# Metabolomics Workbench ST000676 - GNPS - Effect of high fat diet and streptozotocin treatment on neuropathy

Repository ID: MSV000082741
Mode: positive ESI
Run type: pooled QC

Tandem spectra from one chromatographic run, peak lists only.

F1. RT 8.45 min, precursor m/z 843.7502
    184.073   181
    252.268   10
    264.268   70
    265.272   41
    633.636   50
    644.633   45
    645.637   278
    647.651   30
    662.643   53
    663.647   337
    681.659   36
    824.702   14
    825.699   1000

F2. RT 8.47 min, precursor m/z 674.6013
    69.068   13
    133.099   14
    203.187   17
    217.199   39
    231.214   25
    271.244   13
    297.258   28
    309.249   21
    311.292   32
    315.263   107
    315.287   32
    389.307   338
    390.294   24
    391.322   139
    527.438   28
    639.573   447
    656.646   41
    657.578   1000

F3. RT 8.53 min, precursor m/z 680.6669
    263.235   16
    381.299   23
    383.138   11
    383.315   180
    407.315   235
    409.327   19
    439.208   42
    495.262   219
    551.326   235
    575.500   264
    607.391   279
    663.453   1000
    680.663   57

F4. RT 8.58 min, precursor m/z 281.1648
    65.042   13
    121.027   37
    122.030   29
    123.033   11
    149.023   472
    150.026   776
    151.028   1000
    151.078   12
    205.083   33
    206.083   33
    206.096   21
    207.090   210
    239.150   15
    281.164   185

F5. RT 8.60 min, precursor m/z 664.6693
    59.062   48
    264.267   239
    278.287   26
    282.275   35
    289.250   37
    327.086   37
    341.301   98
    384.157   27
    439.196   71
    440.202   81
    495.255   84
    495.277   103
    496.270   413
    496.314   29
    549.472   40
    551.326   115
    552.327   415
    607.384   51
    608.395   626
    615.581   32
    616.635   30
    628.628   41
    628.663   22
    629.526   53
    646.649   747
    647.562   56
    647.659   48
    664.668   1000

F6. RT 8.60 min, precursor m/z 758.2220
    73.044   11
    147.061   5
    147.069   7
    184.073   69
    207.026   6
    221.084   10
    281.050   137
    295.101   24
    341.017   43
    341.038   9
    355.068   35
    367.322   17
    369.342   7
    415.030   41
    420.322   9
    429.063   5
    429.086   51
    429.107   29
    460.943   8
    474.996   6
    503.107   119
    553.518   6
    617.615   9
    740.606   10
    741.538   14
    758.219   1000

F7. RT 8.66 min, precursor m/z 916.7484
    184.073   81
    733.625   11
    857.607   17
    858.693   1000
    881.549   12
    916.753   373

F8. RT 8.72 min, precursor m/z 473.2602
    59.064   183
    313.179   38
    413.246   88
    443.333   23
    473.263   1000

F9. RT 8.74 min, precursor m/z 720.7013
    57.071   27
    184.077   86
    257.202   24
    265.254   33
    342.308   178
    343.307   66
    418.340   104
    419.345   41
    421.334   828
    423.344   911
    423.380   21
    435.346   21
    475.350   22
    579.513   77
    579.538   187
    579.573   24
    601.522   1000
    605.554   762
    685.571   93
    685.588   40
    685.610   27
    685.673   53
    703.506   81
    703.529   54
    703.573   114
    703.602   74
    703.624   177
    703.654   148

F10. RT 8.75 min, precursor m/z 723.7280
    59.062   27
    424.344   20
    425.402   16
    439.195   46
    454.221   20
    495.246   42
    495.270   78
    551.308   37
    551.335   31
    580.352   35
    580.375   18
    603.534   14
    607.381   174
    607.416   63
    608.401   24
    608.583   61
    663.452   1000
    664.459   77
    705.507   36
    705.685   15
    705.703   36
    706.505   950
    721.287   21

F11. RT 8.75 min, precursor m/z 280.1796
    121.028   49
    122.032   33
    149.023   977
    150.026   1000
    205.086   60
    206.088   170

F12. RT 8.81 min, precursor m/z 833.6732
    648.593   11
    689.635   12
    690.650   189
    691.651   194
    692.656   1000
    833.675   987

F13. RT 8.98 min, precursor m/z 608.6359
    97.099   6
    268.278   9
    268.303   169
    286.311   61
    296.322   38
    340.358   103
    552.327   13
    590.614   220
    590.645   74
    591.599   28
    608.631   1000

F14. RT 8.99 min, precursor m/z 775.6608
    59.062   220
    184.074   474
    221.090   144
    338.331   158
    339.293   119
    445.197   136
    634.587   1000
    660.603   110
    715.447   394
    715.492   57
    732.496   116
    773.129   179

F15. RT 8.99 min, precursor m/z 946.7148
    184.072   41
    185.071   15
    264.264   10
    264.285   7
    358.211   11
    504.357   13
    530.517   10
    577.511   13
    590.448   7
    664.354   11
    763.643   29
    763.671   12
    845.675   53
    859.688   100
    872.706   12
    872.758   8
    873.684   85
    873.716   128
    873.744   38
    873.773   19
    874.706   17
    886.646   12
    887.664   27
    887.706   31
    888.724   125
    888.787   12
    894.681   8
    946.723   1000

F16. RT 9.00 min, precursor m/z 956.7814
    184.070   49
    495.439   15
    873.685   14
    873.715   49
    874.658   33
    896.667   12
    896.706   19
    898.723   1000
    921.798   10
    956.786   461

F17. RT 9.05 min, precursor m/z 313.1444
    59.063   75
    65.039   26
    81.075   29
    91.056   820
    93.033   62
    119.085   12
    135.119   50
    149.022   1000
    205.083   468
    271.152   53
    313.144   403

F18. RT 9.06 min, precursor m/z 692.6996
    59.063   72
    135.119   9
    177.113   14
    235.050   31
    236.060   16
    291.100   9
    292.107   23
    301.141   231
    302.144   165
    309.241   14
    313.257   9
    347.174   57
    348.184   65
    403.234   40
    404.239   75
    413.266   583
    414.268   692
    459.288   34
    577.521   829
    675.479   21
    675.505   24
    675.534   21
    692.702   1000

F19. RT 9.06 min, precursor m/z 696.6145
    88.113   8
    264.270   18
    265.254   12
    292.294   14
    297.288   25
    325.311   31
    328.319   10
    338.279   14
    395.315   26
    397.327   143
    398.358   11
    399.371   15
    409.331   61
    423.350   237
    437.357   16
    440.407   12
    577.484   9
    577.503   70
    577.527   258
    579.538   36
    581.547   271
    591.537   66
    660.662   10
    661.606   56
    678.641   15
    678.674   263
    679.656   15
    696.623   1000

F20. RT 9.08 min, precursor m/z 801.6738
    59.062   9
    102.127   12
    139.127   5
    184.072   146
    219.174   63
    392.267   14
    560.274   6
    602.587   8
    603.580   13
    621.590   34
    621.634   11
    639.629   7
    660.596   13
    741.465   7
    741.588   14
    783.649   78
    783.695   24
    784.539   12
    784.622   7
    801.681   1000

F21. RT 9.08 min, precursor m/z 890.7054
    184.073   419
    185.075   149
    186.078   107
    337.273   85
    573.485   323
    575.507   485
    591.494   155
    593.504   106
    599.493   101
    601.504   145
    601.530   331
    617.513   93
    704.670   59
    705.624   82
    705.664   235
    725.644   64
    803.548   211
    831.577   61
    832.688   241
    832.745   77
    835.602   69
    847.127   54
    849.632   76
    855.743   897
    872.709   1000
    873.738   137
    873.765   102
    886.726   949

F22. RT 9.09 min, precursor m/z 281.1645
    57.075   12
    66.047   11
    93.035   15
    121.030   41
    122.034   44
    123.029   22
    123.041   17
    149.023   503
    150.027   850
    151.028   1000
    205.086   58
    206.090   79
    207.091   175
    281.167   243

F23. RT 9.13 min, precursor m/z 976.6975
    184.072   53
    627.530   6
    689.641   37
    711.627   43
    835.616   42
    835.652   20
    845.688   15
    849.645   6
    874.731   6
    875.713   14
    875.750   18
    888.715   24
    889.692   9
    889.742   51
    894.633   5
    894.694   419
    894.758   17
    908.699   21
    908.752   6
    909.695   8
    940.610   49
    959.583   6
    976.701   1000

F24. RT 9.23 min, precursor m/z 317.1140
    59.060   39
    225.138   76
    256.972   163
    282.258   86
    317.117   1000

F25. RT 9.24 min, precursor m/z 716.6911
    59.063   130
    339.288   5
    601.512   10
    609.261   6
    699.590   46
    716.692   1000

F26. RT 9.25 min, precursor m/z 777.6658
    59.061   22
    59.069   25
    119.026   32
    184.075   44
    360.348   21
    386.290   21
    592.568   84
    641.632   55
    662.595   28
    662.626   152
    676.673   28
    717.591   58
    760.729   20
    777.671   1000

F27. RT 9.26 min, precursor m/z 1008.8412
    184.070   11
    264.261   29
    264.275   24
    313.280   16
    372.249   13
    546.515   105
    548.535   22
    562.557   22
    564.504   11
    564.540   104
    574.568   47
    590.546   42
    592.567   39
    864.645   27
    923.696   49
    923.726   99
    923.746   17
    926.710   14
    948.601   14
    950.730   21
    950.762   56
    990.834   1000
    991.811   22
    1008.838   721

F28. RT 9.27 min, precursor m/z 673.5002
    358.330   91
    638.616   1000
    639.599   54
    639.635   43
    656.637   71

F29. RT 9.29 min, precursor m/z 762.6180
    135.118   29
    184.073   196
    185.078   42
    186.077   21
    263.240   43
    319.271   26
    463.381   395
    465.394   511
    467.398   21
    489.392   68
    491.409   525
    517.427   80
    519.436   112
    521.449   40
    545.453   58
    547.477   144
    573.493   313
    575.503   246
    577.522   70
    601.518   276
    629.547   44
    629.579   27
    680.619   1000
    680.795   25
    702.586   71
    745.474   26
    745.635   132

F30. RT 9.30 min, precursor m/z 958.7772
    184.074   58
    301.140   54
    523.476   18
    663.454   26
    680.618   254
    900.739   1000

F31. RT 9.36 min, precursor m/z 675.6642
    360.352   143
    640.628   1000
    658.640   29
    675.664   138

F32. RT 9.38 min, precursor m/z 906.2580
    59.070   6
    147.067   6
    221.084   30
    266.993   7
    281.054   30
    295.108   13
    324.986   7
    326.978   16
    341.015   31
    341.040   8
    355.071   107
    415.042   31
    429.091   132
    577.126   12
    580.571   7
    651.154   11
    680.627   11
    800.804   6
    818.766   12
    818.806   34
    818.835   15
    870.775   9
    870.800   9
    889.189   9
    889.236   10
    889.263   6
    906.259   1000

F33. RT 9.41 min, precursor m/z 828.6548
    184.080   82
    264.270   75
    305.215   47
    392.390   100
    411.306   27
    427.310   42
    459.212   101
    523.470   62
    546.247   79
    575.503   113
    577.487   49
    630.622   284
    648.631   505
    666.646   113
    687.625   159
    713.662   36
    727.625   73
    741.457   28
    741.485   211
    763.522   37
    768.496   56
    768.521   149
    768.545   37
    768.577   93
    769.489   196
    810.661   130
    810.690   1000
    811.648   77

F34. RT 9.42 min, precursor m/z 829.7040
    59.064   29
    184.077   41
    197.080   5
    264.272   9
    265.266   15
    371.154   7
    392.395   11
    631.615   30
    631.625   31
    646.505   27
    648.626   23
    649.606   23
    649.648   50
    667.612   14
    667.643   18
    688.646   28
    742.465   51
    742.503   10
    769.489   10
    769.511   17
    811.687   123
    811.720   10
    812.614   53
    812.658   15
    829.698   1000

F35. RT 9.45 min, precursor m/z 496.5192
    72.081   16
    184.074   19
    408.418   188
    414.274   74
    422.447   7
    425.443   34
    479.499   135
    496.522   1000

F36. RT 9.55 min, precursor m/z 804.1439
    184.075   114
    301.136   35
    413.270   1000
    414.272   403
    480.548   11
    499.671   257
    499.701   103
    500.679   71
    500.706   134
    501.696   235
    506.425   92
    531.394   12
    531.451   24
    545.462   48
    548.461   12
    574.518   49
    577.504   12
    577.528   12
    602.516   75
    611.871   79
    611.891   111
    612.889   101
    613.876   38
    662.613   66
    689.638   27
    744.447   70
    786.683   86
    804.142   928

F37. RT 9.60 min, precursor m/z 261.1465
    57.078   49
    98.976   1000
    99.976   491
    139.993   155
    141.005   156
    158.995   248
    160.038   373

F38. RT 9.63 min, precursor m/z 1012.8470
    239.236   8
    265.252   7
    311.256   7
    313.275   136
    339.290   20
    341.307   8
    383.284   8
    391.287   12
    401.283   12
    409.298   19
    427.305   31
    429.317   13
    549.491   22
    551.503   140
    569.506   13
    577.519   45
    594.577   11
    595.510   5
    612.591   10
    640.621   9
    977.808   6
    995.771   6
    1012.835   1000

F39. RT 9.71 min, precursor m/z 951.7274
    487.383   51
    613.460   38
    680.488   110
    695.516   58
    751.555   52
    751.588   64
    764.589   56
    765.588   41
    766.616   217
    768.679   115
    793.576   42
    793.598   99
    794.628   57
    795.609   1000
    797.626   71
    805.624   147
    806.636   447
    807.650   123
    807.684   49
    809.593   44
    837.665   37
    839.593   37
    851.645   695
    892.668   38
    892.704   64
    893.682   102
    905.675   48
    905.722   347

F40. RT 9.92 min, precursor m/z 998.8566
    265.248   16
    285.251   21
    313.275   150
    339.296   22
    373.280   7
    383.289   9
    391.286   16
    401.301   10
    409.283   26
    411.312   9
    427.277   7
    427.299   18
    427.317   23
    535.502   26
    537.523   251
    553.533   18
    555.518   45
    555.532   18
    555.548   75
    563.547   37
    565.548   8
    581.555   19
    849.694   36
    850.704   23
    939.679   10
    963.815   21
    981.845   18
    998.856   1000

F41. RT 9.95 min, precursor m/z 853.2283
    275.234   16
    547.747   38
    547.787   15
    548.773   368
    549.468   8
    549.760   103
    549.790   71
    550.778   30
    595.446   31
    612.847   48
    612.884   167
    613.873   24
    613.900   48
    835.791   28
    853.241   1000

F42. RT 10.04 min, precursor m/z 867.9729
    88.114   287
    89.068   35
    89.116   53
    90.063   53
    522.465   128
    552.511   44
    562.775   222
    563.790   1000
    563.839   133
    564.789   242
    564.807   588
    565.808   544
    579.534   45
    579.818   90
    580.532   225
    606.564   184
    611.857   301
    611.875   139
    611.905   417
    612.874   179
    613.897   185
    799.663   159
    808.592   53
    837.685   108
    850.804   273

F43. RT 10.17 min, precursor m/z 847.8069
    237.221   22
    239.237   15
    245.226   17
    263.237   54
    264.240   28
    265.251   13
    311.258   17
    313.273   27
    314.276   15
    547.472   346
    548.475   545
    549.487   581
    550.490   831
    551.499   32
    552.508   55
    573.487   582
    574.490   904
    575.502   660
    576.505   1000
    577.518   37
    578.521   71
    601.519   202
    602.522   459
    603.532   23
    604.537   53
    812.719   66
    830.730   347
    845.044   58

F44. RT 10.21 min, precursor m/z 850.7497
    59.062   126
    547.343   236
    548.463   148
    549.475   296
    550.476   296
    550.496   251
    551.492   537
    552.499   349
    553.511   466
    554.507   267
    574.484   181
    575.497   877
    576.498   898
    576.525   182
    577.508   1000
    578.450   121
    578.518   949
    579.525   637
    602.533   124
    605.526   124
    606.556   186
    763.617   139
    799.623   356
    815.653   661
    815.681   126
    815.768   324
    833.756   310
    833.812   182

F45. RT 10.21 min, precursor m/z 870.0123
    573.483   748
    575.499   1000
    684.611   545

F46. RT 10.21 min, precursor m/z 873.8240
    245.226   31
    261.221   51
    262.225   23
    263.237   87
    264.240   45
    265.252   21
    313.274   43
    314.277   23
    319.262   22
    337.274   36
    338.276   22
    339.290   28
    573.487   497
    574.490   714
    575.502   785
    576.505   1000
    577.518   186
    578.521   317
    599.503   600
    600.506   867
    601.519   425
    602.521   686
    603.535   31
    604.538   68
    838.740   153
    855.742   24
    856.747   983
    870.985   78

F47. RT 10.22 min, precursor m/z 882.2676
    525.468   99
    573.490   270
    574.491   333
    575.500   419
    576.506   483
    577.524   187
    577.804   132
    578.518   103
    578.544   124
    578.828   109
    579.818   224
    580.825   109
    599.504   1000
    600.508   551
    601.520   225
    602.492   70
    602.521   341
    603.539   106
    610.895   71
    611.878   77
    838.737   69
    856.711   63
    856.769   70
    863.739   240
    873.778   278
    873.819   71
    879.906   64
    882.265   994

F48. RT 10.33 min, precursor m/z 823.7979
    239.236   16
    521.456   11
    522.459   18
    523.473   209
    524.476   345
    549.488   627
    550.491   1000
    551.504   263
    552.508   481
    577.519   193
    578.523   439
    806.732   37
    821.130   18

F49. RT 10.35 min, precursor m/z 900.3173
    203.181   43
    287.237   63
    288.238   42
    313.273   63
    339.291   79
    340.290   54
    552.507   55
    575.509   62
    576.504   115
    577.519   523
    578.523   954
    579.525   181
    595.850   50
    596.853   76
    599.505   426
    600.503   898
    601.519   1000
    602.522   833
    603.528   333
    604.541   113
    625.520   128
    626.523   388
    627.525   81
    864.753   56
    882.757   658
    883.776   261
    896.910   38
    900.306   277

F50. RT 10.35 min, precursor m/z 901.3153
    263.241   17
    265.253   21
    313.271   17
    339.283   21
    575.503   28
    577.522   55
    578.523   168
    579.526   170
    580.545   22
    595.846   17
    596.856   90
    597.867   52
    599.496   48
    600.505   108
    601.518   1000
    602.522   462
    603.530   502
    604.532   144
    605.542   25
    612.888   47
    613.894   61
    626.518   58
    627.520   57
    629.546   29
    883.761   167
    884.772   90
    899.785   22
    901.314   288

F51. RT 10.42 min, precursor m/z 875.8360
    239.237   23
    245.227   22
    263.236   66
    264.240   29
    265.252   39
    266.255   18
    313.274   35
    314.276   19
    319.261   13
    337.272   12
    339.288   30
    340.293   18
    573.487   44
    574.490   83
    574.672   11
    575.501   745
    576.505   971
    577.516   634
    578.519   859
    580.535   11
    601.517   706
    602.521   1000
    603.534   173
    604.535   360
    690.650   14
    840.751   68
    858.762   407
    872.990   52
